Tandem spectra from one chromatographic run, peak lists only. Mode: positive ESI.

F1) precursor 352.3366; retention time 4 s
MZ,Abund
318.956,12
191.179,12
113.077,12
93.037,18
91.056,13
87.061,24
79.022,13
73.046,83
61.028,12
59.030,100

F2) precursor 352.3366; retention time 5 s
MZ,Abund
272.832,7
93.036,11
91.058,20
87.060,10
77.041,51
75.026,22
73.046,16
61.010,10
60.031,21
59.031,100

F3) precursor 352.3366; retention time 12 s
MZ,Abund
213.198,14
128.090,13
127.089,12
97.102,25
93.036,24
85.102,13
83.086,13
73.047,49
59.030,100
57.070,13

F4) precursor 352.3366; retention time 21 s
MZ,Abund
97.047,7
93.037,7
83.087,7
79.020,7
77.041,36
77.022,7
73.045,20
60.031,17
59.063,6
59.031,100

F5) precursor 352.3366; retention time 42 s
MZ,Abund
91.056,32
83.085,17
77.042,36
75.026,35
73.047,32
61.009,17
60.029,17
59.031,100
57.013,17
55.052,16

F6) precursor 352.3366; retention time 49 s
MZ,Abund
235.821,16
199.188,16
113.075,16
111.115,17
100.063,15
97.098,31
87.062,66
75.025,36
73.045,64
59.031,100

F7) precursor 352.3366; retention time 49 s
MZ,Abund
278.786,9
206.862,11
99.060,13
91.054,9
85.046,12
79.022,12
73.045,32
63.007,12
61.011,25
59.030,100

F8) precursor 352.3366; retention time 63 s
MZ,Abund
106.076,16
105.072,17
97.100,21
91.057,46
77.040,22
75.026,46
74.088,16
73.046,58
61.011,17
59.030,100

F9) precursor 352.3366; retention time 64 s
MZ,Abund
188.903,8
109.069,9
93.035,16
83.087,8
75.027,8
73.046,23
72.030,9
61.009,9
59.030,100
55.053,9

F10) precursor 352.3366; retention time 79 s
MZ,Abund
99.062,58
93.036,28
91.056,27
87.062,66
85.045,27
75.025,29
73.046,48
60.036,27
59.030,100
57.070,20

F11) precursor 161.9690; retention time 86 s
MZ,Abund
154.008,33
136.993,34
130.929,26
100.974,100
98.978,34
82.967,87
77.038,34
68.983,38
58.998,34
56.964,51

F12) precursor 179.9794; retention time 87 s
MZ,Abund
176.902,9
172.940,9
160.923,9
100.024,10
99.985,10
95.086,9
84.958,9
83.014,34
82.013,100
56.965,9

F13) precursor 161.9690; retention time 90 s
MZ,Abund
120.030,10
118.035,18
116.953,5
100.023,21
99.988,7
82.051,5
82.012,100
58.997,5
56.963,9
53.037,5

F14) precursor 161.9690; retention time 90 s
MZ,Abund
135.998,85
112.919,63
112.099,38
86.046,48
84.957,61
82.964,56
82.012,97
81.966,99
71.952,100
56.962,50

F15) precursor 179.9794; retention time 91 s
MZ,Abund
138.917,11
120.977,11
116.932,20
95.011,11
82.013,100
77.007,11
60.957,26
58.996,11
58.961,20
56.964,34

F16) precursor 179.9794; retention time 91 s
MZ,Abund
112.921,47
100.951,39
83.931,22
83.014,49
82.013,46
81.966,36
81.938,48
80.967,100
71.952,61
56.963,78

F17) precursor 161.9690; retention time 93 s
MZ,Abund
139.907,58
136.971,46
118.961,100
117.989,59
110.023,34
100.954,59
96.079,58
82.069,11
65.037,58
55.955,58

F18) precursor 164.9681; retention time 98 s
MZ,Abund
136.977,28
130.930,29
118.965,70
114.927,28
100.953,100
86.960,31
84.958,46
75.937,29
71.952,31
56.964,67

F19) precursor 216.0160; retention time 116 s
MZ,Abund
188.020,8
170.011,13
158.011,23
139.999,72
128.985,14
121.989,22
110.974,25
98.974,42
84.959,100
56.964,56

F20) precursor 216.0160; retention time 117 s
MZ,Abund
141.004,6
114.952,6
98.991,7
98.974,16
97.992,17
96.982,21
84.958,20
71.951,39
68.982,6
56.964,100

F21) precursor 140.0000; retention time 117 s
MZ,Abund
128.974,13
121.990,7
112.922,23
98.973,7
97.054,7
96.981,11
96.924,7
83.975,14
72.934,12
56.964,100

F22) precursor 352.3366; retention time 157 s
MZ,Abund
264.083,7
196.885,6
188.017,7
180.942,7
171.008,7
85.084,7
77.040,13
73.047,21
59.030,100
56.964,13

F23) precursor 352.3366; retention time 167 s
MZ,Abund
334.915,16
303.845,15
211.050,16
164.037,15
99.061,17
94.035,15
73.046,47
61.009,18
59.030,100
55.055,18

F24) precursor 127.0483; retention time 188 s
MZ,Abund
75.950,5
75.925,49
72.972,14
72.936,21
59.929,47
57.933,85
55.934,100
54.041,28
50.037,5
50.015,54

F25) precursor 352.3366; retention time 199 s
MZ,Abund
284.842,7
118.917,7
104.052,7
93.035,7
81.027,7
81.000,7
75.025,14
73.046,31
72.081,7
59.030,100

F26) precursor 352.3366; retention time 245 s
MZ,Abund
215.057,5
120.902,5
99.060,5
77.041,10
73.045,11
61.029,5
60.031,5
59.063,6
59.031,100
55.054,20

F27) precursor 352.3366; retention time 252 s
MZ,Abund
249.083,12
138.895,6
123.925,13
120.076,10
106.073,13
95.083,12
73.047,25
60.032,25
59.030,100
57.070,25

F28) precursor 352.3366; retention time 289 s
MZ,Abund
196.826,8
178.876,8
77.041,24
75.023,11
74.049,8
71.048,9
60.031,16
59.031,100
57.070,8
55.056,9

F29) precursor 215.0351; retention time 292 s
MZ,Abund
197.890,11
154.905,11
137.051,38
136.894,15
136.051,100
95.056,14
80.949,11
80.064,11
67.934,11
67.055,11

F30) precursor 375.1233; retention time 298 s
MZ,Abund
285.828,43
260.110,47
224.014,90
166.050,70
140.050,90
86.095,100
72.935,43
70.063,91
69.068,67
57.032,89

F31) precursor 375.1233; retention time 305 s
MZ,Abund
161.069,4
161.026,65
158.137,2
84.119,5
84.080,100

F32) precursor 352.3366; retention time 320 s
MZ,Abund
166.043,8
99.060,12
97.026,8
79.020,8
75.025,8
73.045,50
71.031,8
69.071,9
60.034,13
59.031,100

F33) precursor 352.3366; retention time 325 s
MZ,Abund
302.062,7
106.072,9
96.052,9
77.040,17
75.040,8
73.045,14
59.063,8
59.031,100
58.994,8
55.932,5

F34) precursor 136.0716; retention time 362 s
MZ,Abund
123.870,9
102.014,6
76.982,16
72.960,7
72.936,98
56.964,65
55.936,35
53.969,11
53.959,13
53.939,100

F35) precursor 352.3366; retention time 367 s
MZ,Abund
210.826,8
146.989,8
91.052,8
75.026,17
70.072,8
69.069,9
61.037,13
59.031,100
57.015,9
55.933,8

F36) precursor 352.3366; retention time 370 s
MZ,Abund
266.079,15
207.076,14
180.980,14
176.951,14
99.061,15
93.039,17
77.041,55
73.045,36
69.069,14
59.031,100

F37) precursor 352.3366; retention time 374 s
MZ,Abund
127.093,40
101.076,22
93.065,17
87.061,16
79.020,29
77.042,19
75.025,35
73.045,100
60.036,16
59.030,82

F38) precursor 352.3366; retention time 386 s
MZ,Abund
272.831,18
156.992,18
99.062,18
94.036,18
93.039,17
79.021,18
75.024,23
73.045,19
71.089,18
59.031,100

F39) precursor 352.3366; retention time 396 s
MZ,Abund
174.897,7
130.065,8
111.047,8
94.074,8
85.044,8
73.046,13
61.009,12
60.032,16
59.030,100
57.070,15

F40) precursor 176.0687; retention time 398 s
MZ,Abund
176.071,100
162.048,40
161.047,97
136.919,26
131.001,24
123.008,25
121.027,25
117.032,24
105.067,24
104.061,24

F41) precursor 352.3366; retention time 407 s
MZ,Abund
274.849,18
164.912,18
157.041,17
77.040,33
75.024,34
73.046,36
68.049,18
62.988,17
59.966,17
59.030,100

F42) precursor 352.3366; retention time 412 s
MZ,Abund
185.983,11
138.893,11
99.061,11
91.058,12
77.041,56
75.025,19
73.047,21
61.009,27
59.030,100
57.070,21

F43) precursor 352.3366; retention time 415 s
MZ,Abund
207.097,20
175.151,21
102.083,20
99.063,29
93.035,20
89.059,20
77.041,43
75.027,53
73.046,100
59.030,65

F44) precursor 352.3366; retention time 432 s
MZ,Abund
196.068,8
171.835,9
161.008,8
99.061,9
91.057,8
79.019,9
77.043,18
73.046,31
61.010,8
59.030,100

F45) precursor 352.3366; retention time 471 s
MZ,Abund
145.065,15
113.136,16
99.062,31
97.100,32
87.061,28
86.097,16
85.047,28
75.026,60
73.046,55
59.030,100

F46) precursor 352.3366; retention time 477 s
MZ,Abund
175.149,17
101.057,19
87.060,23
85.045,18
81.000,18
77.041,33
75.026,51
73.046,100
59.030,55
59.012,19

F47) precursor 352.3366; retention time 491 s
MZ,Abund
286.801,11
176.183,8
93.035,11
84.957,11
77.042,11
75.025,20
73.045,20
72.884,8
59.031,100
56.056,11

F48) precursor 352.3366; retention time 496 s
MZ,Abund
195.014,21
146.105,21
99.061,39
88.065,20
87.060,39
77.041,33
75.025,63
69.877,20
60.032,37
59.030,100

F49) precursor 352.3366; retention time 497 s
MZ,Abund
205.029,10
170.062,10
98.059,10
93.037,9
75.024,17
73.045,26
61.011,11
59.030,100
55.934,10
55.055,28

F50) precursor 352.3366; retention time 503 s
MZ,Abund
87.060,17
86.050,6
79.020,6
77.040,9
77.005,6
73.046,22
62.990,6
59.063,6
59.031,100
55.053,6

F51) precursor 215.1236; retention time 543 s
MZ,Abund
215.124,45
171.114,40
167.074,45
154.905,47
136.896,100
101.970,47
87.042,50
84.078,45
69.068,44
67.055,44

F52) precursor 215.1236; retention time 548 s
MZ,Abund
215.121,64
188.982,46
145.075,54
142.977,45
139.006,100
121.006,52
97.969,50
80.960,56
69.069,52
55.019,52

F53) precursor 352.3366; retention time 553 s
MZ,Abund
177.007,7
164.828,5
99.061,13
95.051,7
80.022,7
76.024,6
73.046,31
69.070,7
59.064,4
59.030,100

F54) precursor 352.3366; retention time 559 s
MZ,Abund
330.324,15
105.071,22
99.061,30
93.036,39
87.062,28
77.041,31
75.024,26
73.045,26
59.030,100
57.068,16

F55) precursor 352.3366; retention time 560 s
MZ,Abund
159.110,9
136.974,9
105.071,10
91.057,10
79.020,19
77.042,26
75.025,15
73.044,17
59.031,100
56.058,9

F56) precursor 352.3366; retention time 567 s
MZ,Abund
200.829,11
198.881,11
156.077,11
84.960,11
84.089,15
77.041,17
75.025,19
73.046,21
62.988,10
59.031,100

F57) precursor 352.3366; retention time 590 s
MZ,Abund
194.851,11
192.854,10
178.887,10
100.063,14
77.040,18
73.046,39
61.027,11
61.009,23
59.031,100
55.054,11

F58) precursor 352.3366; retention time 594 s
MZ,Abund
220.863,19
156.887,21
151.070,23
107.074,21
83.084,17
77.040,43
73.045,22
61.027,22
59.030,100
55.019,21

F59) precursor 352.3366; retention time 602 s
MZ,Abund
254.851,18
146.997,18
127.091,36
109.099,17
99.061,34
83.085,18
77.041,27
75.025,60
73.046,100
59.031,96

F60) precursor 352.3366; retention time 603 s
MZ,Abund
289.073,10
201.084,8
192.925,10
171.957,11
93.034,19
77.041,20
69.070,10
61.009,10
60.031,10
59.030,100

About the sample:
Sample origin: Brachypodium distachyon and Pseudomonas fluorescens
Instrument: 6520 Quadrupole Time-of-Flight LC/MS
Run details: strain: Bd21 and SBW25; material: plant growth solution
Data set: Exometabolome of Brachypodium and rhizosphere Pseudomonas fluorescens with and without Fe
